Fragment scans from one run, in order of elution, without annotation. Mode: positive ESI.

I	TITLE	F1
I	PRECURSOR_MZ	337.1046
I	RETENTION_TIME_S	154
     peak_mz      Abund %
     337.103          100
//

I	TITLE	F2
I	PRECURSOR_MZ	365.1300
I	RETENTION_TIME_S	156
     peak_mz      Abund %
     243.090            9
     251.129            6
     337.209            5
     339.211           18
     363.281            9
     365.131          100
//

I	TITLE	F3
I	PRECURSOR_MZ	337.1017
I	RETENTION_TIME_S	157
     peak_mz      Abund %
     207.816          100
//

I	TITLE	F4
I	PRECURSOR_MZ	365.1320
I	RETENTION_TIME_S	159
     peak_mz      Abund %
     304.215           22
     365.127          100
//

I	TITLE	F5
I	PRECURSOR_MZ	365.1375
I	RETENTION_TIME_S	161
     peak_mz      Abund %
      81.622            4
     365.141          100
//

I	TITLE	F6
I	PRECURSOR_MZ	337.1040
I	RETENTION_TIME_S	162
     peak_mz      Abund %
     258.299            5
     337.108          100
//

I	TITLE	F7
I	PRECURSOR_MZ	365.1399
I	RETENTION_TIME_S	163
     peak_mz      Abund %
     321.089            7
     339.200            6
     365.141          100
//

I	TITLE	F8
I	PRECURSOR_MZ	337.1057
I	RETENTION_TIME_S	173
     peak_mz      Abund %
     336.866            7
     337.006           15
     337.109          100
//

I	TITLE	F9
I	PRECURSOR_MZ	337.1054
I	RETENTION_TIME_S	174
     peak_mz      Abund %
     167.051            7
     222.836            2
     247.061            6
     337.107          100
//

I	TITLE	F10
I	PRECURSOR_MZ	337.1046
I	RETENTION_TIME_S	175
     peak_mz      Abund %
     267.284            5
     334.965            2
     337.100          100
//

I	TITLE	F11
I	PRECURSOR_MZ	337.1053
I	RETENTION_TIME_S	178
     peak_mz      Abund %
     264.911            4
     330.922            4
     337.110          100
//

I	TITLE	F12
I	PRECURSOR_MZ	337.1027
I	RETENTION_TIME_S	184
     peak_mz      Abund %
     214.826            5
     337.106          100
//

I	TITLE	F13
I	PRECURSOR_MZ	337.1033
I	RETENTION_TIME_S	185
     peak_mz      Abund %
     177.082            6
     337.106          100
//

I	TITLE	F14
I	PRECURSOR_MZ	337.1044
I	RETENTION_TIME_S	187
     peak_mz      Abund %
     196.962            5
     337.104          100
//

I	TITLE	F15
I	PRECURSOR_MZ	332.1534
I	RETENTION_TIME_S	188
     peak_mz      Abund %
      82.945           10
     105.035            9
     149.023           20
     149.060          100
     150.052           16
     223.931            6
     265.074           12
     307.219            5
     315.128           16
//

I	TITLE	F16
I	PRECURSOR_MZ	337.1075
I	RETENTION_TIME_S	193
     peak_mz      Abund %
     306.989            3
     337.108          100
//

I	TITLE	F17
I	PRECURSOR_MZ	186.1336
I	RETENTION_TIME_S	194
     peak_mz      Abund %
     104.073            7
     107.052           20
     145.106           21
     163.084           29
     163.116          100
     164.090            9
     165.112           14
     167.140           22
     181.111           37
     186.132           46
//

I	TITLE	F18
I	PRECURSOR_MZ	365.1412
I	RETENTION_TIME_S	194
     peak_mz      Abund %
     104.948            4
     288.116            7
     326.787            7
     365.139          100
//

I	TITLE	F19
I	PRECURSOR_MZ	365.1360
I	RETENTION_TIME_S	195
     peak_mz      Abund %
     307.216           15
     365.137          100
//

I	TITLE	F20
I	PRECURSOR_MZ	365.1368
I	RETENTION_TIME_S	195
     peak_mz      Abund %
     324.819            2
     365.134          100
//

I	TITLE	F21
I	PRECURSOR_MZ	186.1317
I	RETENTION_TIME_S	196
     peak_mz      Abund %
      89.015           13
      95.015           24
     107.054           15
     127.100           16
     145.102           34
     146.088           17
     163.112          100
     180.984            8
     181.103           46
     181.130           29
     182.132           19
     186.134           88
//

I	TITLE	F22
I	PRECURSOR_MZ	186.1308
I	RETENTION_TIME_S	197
     peak_mz      Abund %
     121.057           31
     144.000           27
     145.102           43
     163.081           43
     163.117          100
     164.092           31
     164.120           28
     181.106           29
     181.129           69
     186.130           60
//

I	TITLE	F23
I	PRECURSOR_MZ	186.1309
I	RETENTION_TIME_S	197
     peak_mz      Abund %
     107.060           15
     127.095           19
     146.111           14
     161.071            7
     163.081           12
     163.116          100
     164.116           28
     181.021           15
     181.096            9
     181.129           28
     182.118           24
     186.132           92
//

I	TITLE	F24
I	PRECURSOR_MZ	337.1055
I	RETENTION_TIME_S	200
     peak_mz      Abund %
     335.184            1
     337.105          100
//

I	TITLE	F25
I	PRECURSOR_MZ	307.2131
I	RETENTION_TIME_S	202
     peak_mz      Abund %
     121.010          100
     152.997           67
     156.997           51
     171.011           77
     223.125           60
     239.113           47
     257.122           76
     263.854           47
     279.039           44
     284.833           56
     305.277           37
//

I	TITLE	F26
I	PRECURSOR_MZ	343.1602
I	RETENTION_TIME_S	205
     peak_mz      Abund %
      81.962           15
     105.031           29
     163.079          100
     164.079           22
     255.096           14
     298.217           11
     299.139           10
     329.115           14
//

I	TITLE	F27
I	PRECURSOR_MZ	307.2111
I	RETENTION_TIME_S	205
     peak_mz      Abund %
     153.010           46
     170.966           74
     171.006          100
     173.023           67
     223.121           82
     224.019           97
     224.121           47
     239.109           74
     257.106           62
     262.119           36
     267.057           56
     285.040           55
     289.138           64
//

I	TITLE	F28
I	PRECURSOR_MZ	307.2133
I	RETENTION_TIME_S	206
     peak_mz      Abund %
      79.894           59
     170.984           41
     171.005           45
     207.830           16
     223.049           60
     223.118           77
     224.118           59
     239.114          100
     251.010           34
     283.127           29
     285.120           37
     293.227           44
     303.171           56
     305.146           41
//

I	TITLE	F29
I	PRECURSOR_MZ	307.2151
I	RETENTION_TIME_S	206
     peak_mz      Abund %
     105.039           16
     121.020           14
     137.016           23
     153.007           15
     171.012           21
     171.999           13
     172.023           14
     193.107           25
     223.128           13
     224.102           17
     239.107           13
     240.116           14
     246.081            7
     249.191           10
     289.177            5
     307.211          100
//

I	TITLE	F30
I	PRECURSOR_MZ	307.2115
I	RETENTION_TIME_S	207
     peak_mz      Abund %
     120.996           14
     149.019            8
     153.002            7
     153.010           10
     171.022           30
     223.123           34
     239.046           14
     239.129           19
     267.073            5
     307.211          100
//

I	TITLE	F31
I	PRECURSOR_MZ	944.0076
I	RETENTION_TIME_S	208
     peak_mz      Abund %
     272.162            8
     315.178            7
     388.725            8
     458.875            5
     564.698            6
     921.979            6
     942.358            8
     944.003          100
//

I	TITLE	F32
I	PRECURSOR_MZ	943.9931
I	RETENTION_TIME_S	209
     peak_mz      Abund %
     206.029            9
     251.111           14
     353.024           13
     631.512           15
     638.773           14
     664.338            9
     664.482           11
     678.428           18
     689.368           11
     701.007            5
     871.248           14
     886.652           10
     941.584           13
     943.988          100
//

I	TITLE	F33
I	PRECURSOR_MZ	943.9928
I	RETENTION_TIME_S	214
     peak_mz      Abund %
     239.128           12
     256.825           11
     315.106            7
     397.872           11
     428.258           10
     490.591            3
     574.937           14
     577.292           12
     603.456           10
     620.965            7
     644.659            6
     943.995          100
//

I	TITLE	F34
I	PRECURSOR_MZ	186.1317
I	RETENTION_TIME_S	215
     peak_mz      Abund %
      81.003            6
      93.032            6
      95.001            4
      99.065            5
     107.054            7
     127.100            4
     128.977            4
     135.066            9
     145.108           14
     162.999            4
     163.083           11
     163.114           82
     164.116            6
     181.129           32
     182.099            9
     186.133          100
//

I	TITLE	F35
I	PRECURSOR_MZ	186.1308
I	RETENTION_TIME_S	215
     peak_mz      Abund %
      77.011            6
      95.072            5
     115.059           10
     127.097            9
     145.102            5
     162.813            5
     163.116          100
     163.146            5
     164.119            7
     181.090           14
     181.130           30
     186.132           81
//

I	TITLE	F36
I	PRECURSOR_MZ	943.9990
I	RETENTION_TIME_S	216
     peak_mz      Abund %
     233.087            9
     273.998            5
     515.018            8
     519.693            4
     574.918            5
     602.067            7
     661.361            6
     734.743            7
     787.969            4
     943.989          100
//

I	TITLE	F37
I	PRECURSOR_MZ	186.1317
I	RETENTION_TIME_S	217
     peak_mz      Abund %
      93.036            9
     107.055            4
     115.034            4
     126.065            4
     127.097            7
     145.099            6
     146.089            5
     163.116           87
     164.037            4
     164.115           10
     181.123           24
     182.123            4
     186.130          100
//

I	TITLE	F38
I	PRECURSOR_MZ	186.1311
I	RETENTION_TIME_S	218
     peak_mz      Abund %
      83.080            5
     121.067            5
     127.096            6
     145.108           12
     147.109            4
     163.116          100
     164.094            6
     164.115           15
     181.123           46
     182.131            7
     186.132           85
//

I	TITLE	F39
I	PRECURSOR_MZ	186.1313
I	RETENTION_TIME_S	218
     peak_mz      Abund %
      79.023            9
      93.037            5
     127.103            9
     145.107           23
     146.115            4
     147.103            5
     161.105            4
     163.077            8
     163.114          100
     164.081            4
     164.114            9
     181.127           62
     182.103            5
     186.132           64
//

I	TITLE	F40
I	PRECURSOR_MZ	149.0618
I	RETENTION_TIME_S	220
     peak_mz      Abund %
     105.034           15
     106.039           15
     149.061          100
//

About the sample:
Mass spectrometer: maXis
Sample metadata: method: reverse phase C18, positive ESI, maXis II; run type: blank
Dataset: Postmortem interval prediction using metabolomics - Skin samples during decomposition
